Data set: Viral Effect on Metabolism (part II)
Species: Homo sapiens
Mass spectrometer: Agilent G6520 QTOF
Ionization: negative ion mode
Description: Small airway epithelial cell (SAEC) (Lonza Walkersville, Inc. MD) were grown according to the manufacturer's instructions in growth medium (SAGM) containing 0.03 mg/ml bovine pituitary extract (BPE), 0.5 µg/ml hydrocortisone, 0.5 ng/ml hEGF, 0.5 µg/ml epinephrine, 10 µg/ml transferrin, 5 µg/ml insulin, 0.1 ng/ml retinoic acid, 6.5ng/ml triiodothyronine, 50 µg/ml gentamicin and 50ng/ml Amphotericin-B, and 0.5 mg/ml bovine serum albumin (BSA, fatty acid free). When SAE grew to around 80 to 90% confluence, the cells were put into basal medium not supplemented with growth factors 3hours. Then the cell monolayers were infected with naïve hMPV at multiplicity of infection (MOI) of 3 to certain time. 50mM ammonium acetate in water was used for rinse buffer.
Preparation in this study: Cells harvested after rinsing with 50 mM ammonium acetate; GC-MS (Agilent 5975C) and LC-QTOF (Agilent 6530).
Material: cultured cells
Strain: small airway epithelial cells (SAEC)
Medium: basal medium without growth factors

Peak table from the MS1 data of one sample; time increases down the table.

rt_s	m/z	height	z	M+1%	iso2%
1920	341.024	9.3e2	-	-	-
1921	291.103	8.5e2	-	-	-
1921	419.240	7.9e2	-	-	-
1922	286.102	1.4e3	-	-	-
1922	234.048	1.1e3	-	-	-
1922	780.028	9.8e2	-	-	-
1922	352.856	8.8e2	-	-	-
1922	263.104	8.4e2	-	-	-
1923	262.073	1.2e3	-	-	-
1923	310.898	8.4e2	-	-	-
1924	194.906	1.5e3	-	-	-
1924	352.036	8.4e2	-	-	-
1925	473.287	8.8e2	-	-	-
1927	380.975	1.7e3	-	-	-
1929	263.044	1.4e3	-	-	-
1929	155.946	1.1e3	-	-	-
1929	145.033	9.7e2	-	-	-
1929	204.913	8.2e2	-	-	-
1932	271.014	8.7e2	-	-	-
1933	215.035	1.0e3	-	-	-
1933	448.269	8.0e2	-	-	-
1934	325.184	1.4e3	-	-	-
1934	286.046	8.5e2	-	-	-
1937	311.166	9.8e2	-	-	-
1937	194.056	8.7e2	-	-	-
1937	365.110	8.5e2	-	-	-
1938	210.928	1.5e3	-	-	-
1938	336.899	1.2e3	-	-	-
1939	365.260	1.1e3	-	-	-
1939	344.989	1.1e3	-	-	-
1939	137.029	8.1e2	-	-	-
1941	195.036	9.1e2	-	-	-
1941	407.282	9.1e2	-	-	-
1944	263.102	9.6e2	-	-	-
1944	419.239	9.3e2	-	-	-
1946	255.029	1.2e3	-	-	-
1946	356.993	9.3e2	-	-	-
1948	311.169	1.1e3	-	-	-
1948	307.014	1.0e3	-	-	-
1948	339.196	8.6e2	-	-	-
1948	188.939	8.3e2	-	-	-
1949	336.897	1.2e3	-	-	-
1949	291.101	1.1e3	-	-	-
1949	156.949	9.4e2	-	-	-
1951	318.147	1.1e3	-	-	-
1951	183.009	1.0e3	-	-	-
1951	706.992	8.7e2	-	-	-
1952	263.041	1.9e3	-	-	-
1953	432.266	9.5e2	-	-	-
1953	407.273	8.3e2	-	-	-
1955	194.937	1.6e3	-	-	-
1955	315.252	9.6e2	-	-	-
1956	116.999	9.7e2	-	-	-
1956	291.103	9.4e2	-	-	-
1958	480.972	1.1e3	-	-	-
1960	248.056	1.1e3	-	-	-
1961	269.046	8.0e2	-	-	-
1961	293.179	7.9e2	-	-	-
1962	225.080	1.7e3	-	-	-
1962	432.261	9.8e2	-	-	-
1964	416.270	1.1e3	-	-	-
1965	339.200	7.9e2	-	-	-
1966	312.986	1.2e3	-	-	-
1967	271.083	1.9e3	-	-	-
1968	194.905	1.2e3	-	-	-
1968	365.263	1.2e3	-	-	-
1969	344.988	9.7e2	-	-	-
1970	156.949	1.0e3	-	-	-
1971	265.147	1.9e3	-	-	-
1971	248.056	1.1e3	-	-	-
1971	345.089	9.8e2	-	-	-
1971	334.142	9.4e2	-	-	-
1972	211.064	1.3e3	-	-	-
1972	691.970	8.5e2	-	-	-
1973	336.898	9.6e2	-	-	-
1978	195.037	7.9e2	-	-	-
1979	307.012	1.3e3	-	-	-
1979	271.019	1.0e3	-	-	-
1980	430.973	1.5e3	-	-	-
1980	194.985	1.0e3	-	-	-
1982	480.965	1.0e3	-	-	-
1983	119.135	1.1e3	-	-	-
1983	114.926	9.1e2	-	-	-
1984	263.103	8.7e2	-	-	-
1985	234.922	9.7e2	-	-	-
1986	1148.204	2.1e3	-	-	-
1986	969.000	2.0e3	-	-	-
1986	882.998	2.0e3	-	-	-
1986	137.027	1.9e3	-	-	-
1986	336.326	1.7e3	-	-	-
1986	339.197	1.7e3	-	-	-
1986	267.231	1.7e3	-	-	-
1986	1031.977	1.2e3	-	-	-
1986	213.186	1.2e3	-	-	-
1986	257.237	1.2e3	-	-	-
1986	941.007	1.2e3	-	-	-
1986	866.006	1.1e3	-	-	-
1986	293.177	1.0e3	-	-	-
1986	228.203	9.5e2	-	-	-
1986	807.992	9.2e2	-	-	-
1986	1083.990	9.1e2	-	-	-
1986	855.980	8.8e2	-	-	-
1986	1008.027	8.8e2	-	-	-
1986	323.222	7.9e2	-	-	-
1987	706.993	9.7e2	-	-	-
1987	297.151	7.9e2	-	-	-
1988	233.925	8.8e2	-	-	-
1989	352.038	1.1e3	-	-	-
1989	605.997	1.1e3	-	-	-
1990	341.028	1.1e3	-	-	-
1992	204.913	9.1e2	-	-	-
1992	344.993	8.6e2	-	-	-
1992	339.200	7.9e2	-	-	-
1993	248.050	1.4e3	-	-	-
1993	186.975	1.3e3	-	-	-
1993	430.976	1.3e3	-	-	-
1994	351.095	1.2e3	-	-	-
1994	183.007	1.2e3	-	-	-
1994	366.054	9.0e2	-	-	-
1994	234.048	8.8e2	-	-	-
1995	211.064	1.3e3	-	-	-
1996	194.938	1.6e3	-	-	-
1996	448.262	1.0e3	-	-	-
1996	119.976	9.1e2	-	-	-
1996	263.102	7.8e2	-	-	-
1997	265.148	1.8e3	-	-	-
1997	336.896	9.5e2	-	-	-
1998	291.102	1.2e3	-	-	-
1998	310.898	8.9e2	-	-	-
1999	220.066	1.0e3	-	-	-
1999	334.144	9.8e2	-	-	-
2000	194.934	1.4e3	-	-	-
2000	341.029	1.1e3	-	-	-
2000	325.182	1.0e3	-	-	-
2000	194.986	9.7e2	-	-	-
2000	356.991	8.2e2	-	-	-
2000	386.818	8.0e2	-	-	-
2001	263.042	1.9e3	-	-	-
2001	253.070	1.7e3	-	-	-
2001	194.906	9.8e2	-	-	-
2004	630.959	8.7e2	-	-	-
2005	207.199	1.2e3	-	-	-
2008	156.951	1.0e3	-	-	-
2008	345.088	8.2e2	-	-	-
2010	580.963	8.2e2	-	-	-
2010	234.926	8.0e2	-	-	-
2012	174.956	1.4e3	-	-	-
2012	352.034	8.5e2	-	-	-
2013	365.268	1.1e3	-	-	-
2013	276.047	8.3e2	-	-	-
2014	432.263	1.0e3	-	-	-
2015	194.986	1.1e3	-	-	-
2015	220.064	1.0e3	-	-	-
2015	205.159	1.0e3	-	-	-
2015	186.973	9.0e2	-	-	-
2016	261.055	1.2e3	-	-	-
2017	336.898	9.9e2	-	-	-
2017	318.151	9.0e2	-	-	-
2018	286.102	1.4e3	-	-	-
2021	194.060	8.0e2	-	-	-
2022	194.906	9.6e2	-	-	-
2022	345.091	8.2e2	-	-	-
2024	344.989	1.1e3	-	-	-
2024	447.276	8.1e2	-	-	-
2025	352.035	9.3e2	-	-	-
2026	581.368	1.1e3	1	45	-
2026	234.048	8.8e2	-	-	-
2026	944.939	8.5e2	-	-	-
2026	580.959	8.3e2	-	-	-
2027	116.997	9.1e2	-	-	-
2029	194.933	1.1e3	-	-	-
2029	263.105	9.0e2	-	-	-
2029	233.924	8.8e2	-	-	-
2029	448.259	8.0e2	-	-	-
2030	365.262	1.1e3	-	-	-
2030	607.382	1.1e3	-	-	-
2033	194.938	1.4e3	-	-	-
2033	207.200	1.2e3	-	-	-
2033	132.999	9.6e2	-	-	-
2034	234.048	1.2e3	-	-	-
2034	129.093	1.1e3	-	-	-
2034	176.983	1.1e3	-	-	-
2034	186.973	8.7e2	-	-	-
2034	250.145	8.5e2	-	-	-
2036	345.087	9.0e2	-	-	-
2036	336.900	8.4e2	-	-	-
2036	984.997	7.9e2	-	-	-
2037	261.057	1.6e3	-	-	-
2037	327.014	1.3e3	-	-	-
2038	234.926	7.9e2	-	-	-
2039	432.261	1.1e3	-	-	-
2039	344.986	8.7e2	-	-	-
2039	138.019	8.5e2	-	-	-
2040	156.947	1.0e3	-	-	-
2040	271.014	9.9e2	-	-	-
2041	225.079	1.6e3	-	-	-
2041	416.267	1.1e3	-	-	-
2041	334.143	9.2e2	-	-	-
2041	194.058	8.8e2	-	-	-
2041	212.075	8.1e2	-	-	-
2042	447.272	1.1e3	-	-	-
2042	334.141	9.1e2	-	-	-
2043	195.036	8.0e2	-	-	-
2044	269.043	1.1e3	-	-	-
2045	351.098	1.1e3	-	-	-
2045	341.028	1.1e3	-	-	-
2047	248.053	1.3e3	-	-	-
2047	220.066	1.2e3	-	-	-
2047	185.153	1.0e3	-	-	-
2049	192.068	9.4e2	-	-	-
2050	176.979	7.8e2	-	-	-
2053	388.812	7.8e2	-	-	-
2054	383.121	8.8e2	-	-	-
2055	248.047	1.3e3	-	-	-
2055	244.985	7.9e2	-	-	-
2056	271.010	9.2e2	-	-	-
2059	327.015	1.3e3	-	-	-
2059	352.036	8.8e2	-	-	-
2061	344.984	1.2e3	-	-	-
2061	263.104	9.2e2	-	-	-
2061	250.030	8.6e2	-	-	-
2061	276.049	8.1e2	-	-	-
2062	286.100	1.3e3	-	-	-
2063	341.028	1.2e3	-	-	-
2063	291.102	9.3e2	-	-	-
2064	116.073	8.7e2	-	-	-
2065	315.252	8.0e2	-	-	-
2066	969.000	1.1e3	-	-	-
2066	156.951	9.9e2	-	-	-
2066	780.028	9.8e2	-	-	-
2066	194.906	9.6e2	-	-	-
2066	205.159	8.3e2	-	-	-
2067	125.007	1.0e3	-	-	-
2067	288.906	8.4e2	-	-	-
2072	352.041	8.9e2	-	-	-
2072	234.922	8.2e2	-	-	-
2073	312.986	1.0e3	-	-	-
2074	155.945	9.6e2	-	-	-
2074	271.018	8.8e2	-	-	-
2075	194.933	1.5e3	-	-	-
2075	248.049	1.2e3	-	-	-
2075	307.015	1.0e3	-	-	-
2077	407.277	8.7e2	-	-	-
2078	255.027	1.7e3	-	-	-
2078	112.986	9.5e2	-	-	-
2079	263.100	9.8e2	-	-	-
2079	265.029	8.0e2	-	-	-
2080	581.365	1.0e3	-	-	-
2081	194.059	8.4e2	-	-	-
2082	419.239	8.8e2	-	-	-
2084	248.053	1.5e3	-	-	-
2084	188.939	9.0e2	-	-	-
2085	210.927	1.3e3	-	-	-
2087	344.989	1.1e3	-	-	-
2087	262.075	8.7e2	-	-	-
2092	248.048	1.3e3	-	-	-
